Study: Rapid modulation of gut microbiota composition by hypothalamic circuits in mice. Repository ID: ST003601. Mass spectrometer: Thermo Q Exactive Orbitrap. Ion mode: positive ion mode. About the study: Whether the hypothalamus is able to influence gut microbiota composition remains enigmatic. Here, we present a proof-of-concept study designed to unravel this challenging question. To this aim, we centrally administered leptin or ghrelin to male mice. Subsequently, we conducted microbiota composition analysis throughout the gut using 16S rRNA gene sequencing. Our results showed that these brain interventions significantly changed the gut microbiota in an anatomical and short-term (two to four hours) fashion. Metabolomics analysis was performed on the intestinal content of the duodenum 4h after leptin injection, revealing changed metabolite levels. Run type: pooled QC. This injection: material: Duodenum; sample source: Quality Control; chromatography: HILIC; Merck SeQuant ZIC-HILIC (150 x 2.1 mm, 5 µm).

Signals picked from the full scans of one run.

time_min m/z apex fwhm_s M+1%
3.33 527.3688 1.3e5 13 -
3.33 152.0705 1.1e5 16 -
3.33 510.3427 1.1e5 13 -
3.33 242.1384 8.2e4 13 -
3.33 212.1391 7.4e4 42 -
3.33 476.3058 6.9e4 23 -
3.33 144.9792 5.8e4 29 -
3.33 348.3256 5.8e4 20 -
3.33 208.0826 4.0e4 13 -
3.38 515.3146 1.6e6 16 29
3.38 529.2939 3.2e5 16 -
3.38 480.2774 2.5e5 20 -
3.38 558.3191 1.6e5 10 -
3.38 207.0569 1.4e5 13 -
3.38 208.1542 1.2e5 39 -
3.38 201.0868 1.1e5 13 -
3.38 396.3103 1.0e5 13 -
3.38 209.1283 8.8e4 13 -
3.38 78.0662 8.0e4 13 -
3.38 517.2914 6.6e4 20 -
3.38 162.0219 5.4e4 13 -
3.38 198.1236 5.2e4 43 -
3.38 125.0709 3.8e4 46 -
3.44 170.1174 1.4e6 20 10
3.44 320.1270 7.2e5 16 11
3.44 210.1486 1.7e5 13 -
3.44 401.2027 1.2e5 16 -
3.44 81.0422 1.1e5 43 -
3.44 350.1624 4.8e4 20 -
3.49 368.3519 1.5e6 13 23
3.49 240.0356 1.1e6 17 -
3.49 190.0709 9.4e5 13 -
3.49 486.2331 7.7e5 13 23
3.49 283.1032 6.2e5 13 -
3.49 370.3676 5.9e5 13 25
3.49 357.2127 3.9e5 13 15
3.49 130.0498 3.4e5 17 -
3.49 498.2892 2.7e5 16 -
3.49 176.0375 2.5e5 17 -
3.49 714.5062 2.5e5 26 41
3.49 742.5374 1.8e5 26 44
3.49 397.2440 1.6e5 20 -
3.49 428.3520 1.6e5 16 -
3.49 698.3533 1.5e5 36 -
3.49 113.0708 1.3e5 23 -
3.49 208.0638 1.3e5 13 -
3.49 152.0647 1.1e5 33 -
3.49 242.0313 9.9e4 17 -
3.49 256.2995 9.2e4 17 -
3.49 361.1534 8.6e4 13 -
3.49 387.1691 8.0e4 13 -
3.49 403.2185 5.1e4 17 -
3.55 132.1018 1.3e6 36 -
3.55 272.1237 4.7e5 13 -
3.55 232.1806 4.7e5 17 16
3.55 320.2943 4.3e5 13 19
3.55 104.0528 4.1e5 13 -
3.55 60.0447 3.4e5 13 -
3.55 340.3205 3.4e5 13 -
3.55 256.2631 2.8e5 13 -
3.55 168.0654 2.8e5 49 -
3.55 148.0603 2.7e5 13 -
3.55 240.1591 2.5e5 13 -
3.55 126.0661 2.3e5 17 -
3.55 134.0269 1.7e5 13 -
3.55 364.3204 1.6e5 13 -
3.55 395.1666 1.6e5 10 -
3.55 328.2475 1.4e5 10 -
3.55 367.2376 1.4e5 13 -
3.55 447.2275 1.2e5 30 -
3.55 716.5214 1.2e5 26 36
3.55 207.1854 1.2e5 13 -
3.55 373.2077 1.2e5 13 -
3.55 719.5408 1.2e5 46 -
3.55 656.3969 1.1e5 13 -
3.55 244.1289 1.0e5 17 -
3.55 227.1024 1.0e5 46 -
3.55 413.2389 8.8e4 17 -
3.55 471.3060 8.6e4 10 -
3.55 263.0694 6.8e4 13 -
3.55 162.1276 6.5e4 17 -
3.55 150.0549 6.2e4 59 -
3.55 345.1763 5.8e4 17 -
3.55 357.1761 4.9e4 26 -
3.55 139.0865 4.7e4 72 -
3.55 257.1492 4.4e4 17 -
3.55 359.1917 4.2e4 26 -
3.55 192.1746 4.1e4 29 -
3.55 427.2546 4.0e4 40 -
3.55 112.0757 3.9e4 36 -
3.60 353.0830 1.4e6 17 13
3.60 180.1381 6.6e5 17 10
3.60 83.0582 5.1e5 40 -
3.60 454.2657 3.3e5 20 24
3.60 314.3048 1.9e5 10 -
3.60 358.3310 1.9e5 23 30
3.60 228.1956 1.8e5 36 -
3.60 240.1227 1.6e5 17 -
3.60 486.2916 1.2e5 23 -
3.60 302.1705 1.0e5 30 -
3.60 759.4344 8.8e4 17 -
3.60 100.0392 7.5e4 69 -
3.60 588.2980 6.2e4 13 -
3.60 305.0798 6.1e4 13 -
3.60 276.1009 5.7e4 20 -
3.60 503.3010 4.2e4 46 -
3.66 228.2320 4.3e5 13 -
3.66 140.0705 3.6e5 17 -
3.66 343.1971 3.0e5 20 -
3.66 331.1607 1.7e5 20 -
3.66 393.1511 1.3e5 13 -
3.66 240.1955 8.4e4 13 -
3.66 83.0557 7.8e4 26 -
3.66 286.1393 7.7e4 20 -
3.66 399.2234 4.6e4 13 -
3.71 428.3882 1.6e6 13 28
3.71 115.0502 4.6e5 13 -
3.71 647.3387 4.6e5 16 33
3.71 257.1128 3.6e5 13 14
3.71 131.0161 2.7e5 16 -
3.71 149.0422 1.4e5 13 -
3.71 103.9551 1.0e5 56 -
3.71 193.1698 9.8e4 23 -
3.71 186.1851 6.7e4 13 -
3.71 189.0690 5.8e4 13 -
3.71 105.9534 5.1e4 59 -
3.71 110.0600 5.0e4 36 -
3.77 100.0756 1.4e6 63 -
3.77 221.1104 1.4e6 13 -
3.77 84.0807 1.3e6 69 -
3.77 125.0960 1.2e6 16 7
3.77 464.2818 9.5e5 56 -
3.77 306.1113 6.8e5 20 12
3.77 234.0792 6.6e5 13 -
3.77 84.0573 5.2e5 20 6
3.77 426.3725 5.1e5 16 30
3.77 289.2269 4.8e5 13 -
3.77 690.5058 3.8e5 36 43
3.77 60.0446 3.7e5 23 -
3.77 718.5373 2.8e5 40 -
3.77 154.1225 2.5e5 16 -
3.77 152.1069 2.3e5 16 -
3.77 412.3567 2.2e5 13 28
3.77 194.1174 2.1e5 23 -
3.77 533.3256 2.0e5 43 -
3.77 442.3672 1.9e5 16 -
3.77 424.3567 1.6e5 10 -
3.77 387.2233 1.5e5 23 -
3.77 498.3244 1.5e5 16 -
3.77 144.1746 1.3e5 13 -
3.77 286.1029 1.1e5 13 -
3.77 154.0609 9.7e4 23 -
3.77 415.2547 8.7e4 13 -
3.77 227.1540 8.1e4 13 -
3.77 401.2387 8.0e4 26 -
3.77 149.0400 7.6e4 16 -
3.77 369.2157 7.0e4 13 -
3.77 154.0454 6.9e4 16 -
3.77 512.2671 6.5e4 36 -
3.77 102.0371 6.0e4 20 -
3.77 514.3226 5.2e4 30 -
3.77 196.1331 5.1e4 33 -
3.77 158.0964 4.4e4 69 -
3.77 151.0463 4.3e4 20 -
3.77 497.3034 4.2e4 23 -
3.77 682.4120 4.2e4 13 -
3.82 182.1902 1.2e6 13 -
3.82 446.2240 5.0e5 16 -
3.82 286.1755 2.3e5 20 -
3.82 83.0404 1.8e5 23 -
3.82 402.1976 1.7e5 16 -
3.82 316.1861 1.3e5 20 -
3.82 463.2521 7.5e4 20 -
3.82 407.1916 4.3e4 13 -
3.88 416.3883 5.6e5 13 29
3.88 517.3472 1.2e5 29 -
3.88 205.1698 8.2e4 13 -
3.88 220.1693 5.4e4 13 -
3.93 326.2068 2.5e5 16 -
3.93 83.0395 1.8e5 16 -
3.93 349.2479 1.3e5 20 -
3.93 179.1541 1.1e5 20 -
3.93 442.2292 8.7e4 20 -
3.93 350.1375 8.2e4 16 -
3.93 172.2059 7.7e4 16 -
3.93 183.0764 7.6e4 20 -
3.93 176.1431 7.6e4 16 -
3.93 472.2758 7.4e4 16 -
3.93 440.2495 7.3e4 26 -
3.93 517.2629 7.0e4 16 -
3.93 196.1080 6.1e4 16 -
3.93 389.1849 5.7e4 13 -
3.93 316.1497 5.5e4 20 -
3.93 164.1432 5.3e4 20 -
3.93 326.1707 5.2e4 16 -
3.93 83.0706 4.7e4 53 -
3.93 83.0477 4.3e4 53 -
3.93 192.1382 4.2e4 20 -
3.99 482.2931 7.5e5 56 30
3.99 465.2852 2.7e5 63 13
3.99 220.1000 2.2e5 26 -
3.99 372.3466 1.9e5 20 -
3.99 517.3621 1.4e5 39 -
3.99 403.1640 1.1e5 16 -
3.99 414.2343 9.4e4 23 -
3.99 211.1075 9.3e4 20 -
3.99 371.1918 7.2e4 20 -
3.99 218.1649 6.9e4 30 -
3.99 442.2656 6.8e4 43 -
3.99 587.3399 6.4e4 20 -
3.99 335.2323 5.3e4 13 -
3.99 95.0572 5.2e4 56 -
3.99 151.0964 3.8e4 59 -
4.04 226.1223 1.4e6 13 -
4.04 196.1119 4.8e5 10 -
4.04 222.1850 2.5e5 23 12
4.04 580.2425 2.3e5 20 33
4.04 83.0410 1.5e5 13 -
4.04 545.2924 1.5e5 16 30
4.04 517.3703 1.3e5 36 -
4.04 562.3185 7.8e4 13 -
4.04 402.3569 6.4e4 13 -
4.04 384.1858 6.0e4 23 -
4.04 213.1221 5.6e4 16 -
4.04 517.3817 5.3e4 23 -
4.04 262.1800 4.7e4 20 -
4.04 500.3420 4.3e4 13 -
4.10 173.1323 8.4e5 13 -
4.10 122.0963 6.3e5 23 9
4.10 96.0636 3.7e5 16 -
4.10 180.1381 3.3e5 13 -
4.10 227.1387 3.0e5 20 -
4.10 186.2215 2.2e5 23 15
4.10 142.1590 1.4e5 10 -
4.10 144.0654 1.2e5 85 -
4.10 165.1385 8.8e4 23 -
4.10 601.3185 7.9e4 17 -
4.10 126.0549 7.4e4 20 -
4.10 129.3309 5.7e4 39 -
4.10 526.2639 5.3e4 13 -
4.10 534.3561 5.1e4 23 -
4.10 176.1134 4.2e4 62 -
4.10 95.0562 3.9e4 95 -
4.10 184.1332 3.8e4 26 -
4.15 191.1543 2.0e5 13 -
4.15 194.1538 9.4e4 16 -
4.15 243.1490 8.8e4 10 -
4.15 329.1813 6.5e4 13 -
4.20 444.3833 7.0e5 13 33
4.20 83.0804 2.0e5 43 -
4.20 162.1276 1.9e5 13 -
4.20 104.0528 1.3e5 13 -
4.20 240.1955 9.2e4 13 -
4.20 208.1695 9.2e4 13 -
4.20 178.1228 5.6e4 23 -
4.26 312.1913 1.0e6 20 15
4.26 414.3360 3.4e5 13 -
4.26 442.3675 2.3e5 16 -
4.26 375.1870 1.4e5 16 -
4.26 496.3263 1.3e5 20 -
4.26 531.3256 1.3e5 20 -
4.26 387.1868 9.6e4 20 -
4.26 215.1387 9.0e4 42 -
4.26 247.1286 8.4e4 23 -
4.26 326.1090 8.2e4 13 -
4.26 332.2976 8.0e4 16 -
4.26 229.1180 6.9e4 23 -
4.26 513.3526 6.1e4 20 -
4.26 239.1389 5.9e4 16 -
4.26 187.1229 5.4e4 23 -
4.26 301.2480 3.8e4 26 -
4.26 348.1762 3.7e4 13 -
4.31 514.2832 2.9e5 20 31
4.31 158.0997 2.1e5 13 -
4.31 320.1599 1.7e5 16 -
4.31 284.2942 1.6e5 10 -
4.31 226.1435 1.4e5 20 14
4.31 261.1077 1.2e5 16 -
4.31 196.1695 1.1e5 20 -
4.31 661.3179 6.5e4 16 -
4.31 601.3541 4.8e4 16 -
4.31 132.8257 4.0e4 16 -
4.31 139.1229 3.8e4 16 -
4.37 496.2716 4.4e5 20 31
4.37 430.3673 3.1e5 20 25
4.37 163.1228 1.3e5 10 -
4.37 219.0973 1.3e5 16 -
4.37 767.3994 1.2e5 13 -
4.37 324.2892 9.1e4 13 -
4.37 177.1385 4.9e4 16 -
4.37 417.2339 4.3e4 20 -
4.37 244.1287 4.2e4 13 -
4.42 160.1694 8.5e5 16 -
4.42 534.3083 5.5e5 10 28
4.42 155.1065 4.0e5 13 -
4.42 498.2885 3.1e5 20 -
4.42 150.1274 3.0e5 20 -
4.42 513.2994 2.6e5 16 -
4.42 174.1024 2.5e5 20 -
4.42 372.3463 1.9e5 16 30
4.42 269.1004 1.4e5 20 -
4.42 138.1277 8.4e4 29 -
4.42 478.2619 8.1e4 10 -
4.42 195.1491 4.3e4 13 -
4.42 80.0368 4.2e4 213 -
4.48 636.3418 9.3e5 16 41
4.48 316.2112 6.4e5 23 17
4.48 373.2074 3.7e5 19 -
4.48 404.1417 3.3e5 13 -
4.48 634.3256 3.3e5 13 -
4.48 342.2997 2.6e5 20 22
4.48 312.1296 2.3e5 16 -
4.48 792.5758 1.9e5 26 57
4.48 121.0396 1.5e5 16 -
4.48 173.1072 1.3e5 39 -
4.48 868.4576 1.3e5 19 60
4.48 115.1228 1.1e5 16 -
4.48 197.0920 9.8e4 16 -
4.48 343.1972 8.3e4 42 -
4.48 100.1120 8.0e4 52 -
4.48 347.1342 7.7e4 19 -
4.48 615.3165 6.9e4 13 -
4.48 427.2543 6.6e4 13 -
4.48 790.5579 4.2e4 16 -
4.53 137.0031 1.3e6 13 -
4.53 650.3210 7.9e5 23 39
4.53 137.0375 5.7e5 16 -
4.53 137.0353 4.4e5 19 -
4.53 272.1851 2.3e5 19 -
4.53 60.0810 2.0e5 79 -
4.53 190.1335 2.0e5 16 -
4.53 136.0378 1.6e5 16 -
4.53 67.0285 1.1e5 10 -
4.53 238.1435 1.0e5 16 -
4.53 345.1763 1.0e5 13 -
4.53 300.2890 9.6e4 23 -
4.53 293.1851 9.3e4 26 -
4.53 573.3562 8.7e4 19 -
4.53 412.1895 6.3e4 13 -
4.53 81.0252 5.2e4 78 -
4.53 131.1179 5.0e4 23 -
4.59 274.0805 8.9e5 13 -
4.59 154.0720 8.8e5 13 -
4.59 885.5697 6.7e5 13 39
4.59 182.1538 6.6e5 19 12
4.59 272.1599 6.5e5 16 -
4.59 108.0681 5.7e5 88 -
4.59 110.0348 4.5e5 16 -
4.59 480.3538 4.4e5 13 -
4.59 159.0277 4.1e5 16 -
4.59 183.0915 4.0e5 19 -
4.59 119.0351 3.7e5 13 -
4.59 883.5550 2.6e5 13 67
4.59 64.0159 2.4e5 32 -
4.59 290.1339 2.3e5 16 -
4.59 104.1069 2.1e5 91 -
4.59 160.0616 1.9e5 13 -
4.59 250.1041 1.8e5 16 -
4.59 357.2125 1.7e5 23 -
4.59 401.2387 1.5e5 26 -
4.59 671.2182 1.2e5 13 -
4.59 62.0602 1.2e5 65 -
4.59 135.0662 9.4e4 13 -
4.59 119.0328 7.7e4 16 -
4.59 476.2163 6.6e4 26 -
4.59 502.4972 5.9e4 29 -
4.59 115.0631 5.6e4 46 -
4.64 130.1590 1.6e6 23 11
4.64 766.5587 1.1e6 23 43
4.64 652.3372 9.9e5 16 33
4.64 160.1331 5.3e5 23 -
4.64 446.3987 4.4e5 33 34
4.64 60.0446 4.3e5 46 -
4.64 387.2231 4.2e5 23 19
4.64 764.5436 4.0e5 23 46
4.64 151.1229 1.4e5 29 -
4.64 494.3469 1.3e5 16 -
4.64 137.0294 1.2e5 13 -
4.64 397.2440 1.1e5 19 -
4.64 200.1069 1.1e5 36 -
4.64 321.2165 8.9e4 13 -
4.64 359.3344 7.6e4 39 -
4.64 749.5304 7.0e4 29 -
4.64 140.1068 5.3e4 62 -
4.64 152.0704 5.3e4 46 -
4.64 552.2065 5.1e4 19 -
4.64 93.0447 5.1e4 186 -
4.64 71.0604 4.9e4 216 -
4.64 103.0945 4.7e4 29 -
4.64 557.3290 4.5e4 26 -
4.64 458.3622 4.4e4 46 -
4.64 780.5729 4.3e4 16 -
4.64 203.1389 4.0e4 108 -
4.64 115.0502 3.9e4 19 -
4.69 272.0998 6.9e5 13 21
4.69 137.0017 3.4e5 19 -
4.69 145.1335 1.4e5 85 -
4.69 794.5894 1.3e5 23 -
4.69 432.2088 1.1e5 16 -
4.69 276.1007 8.5e4 16 -
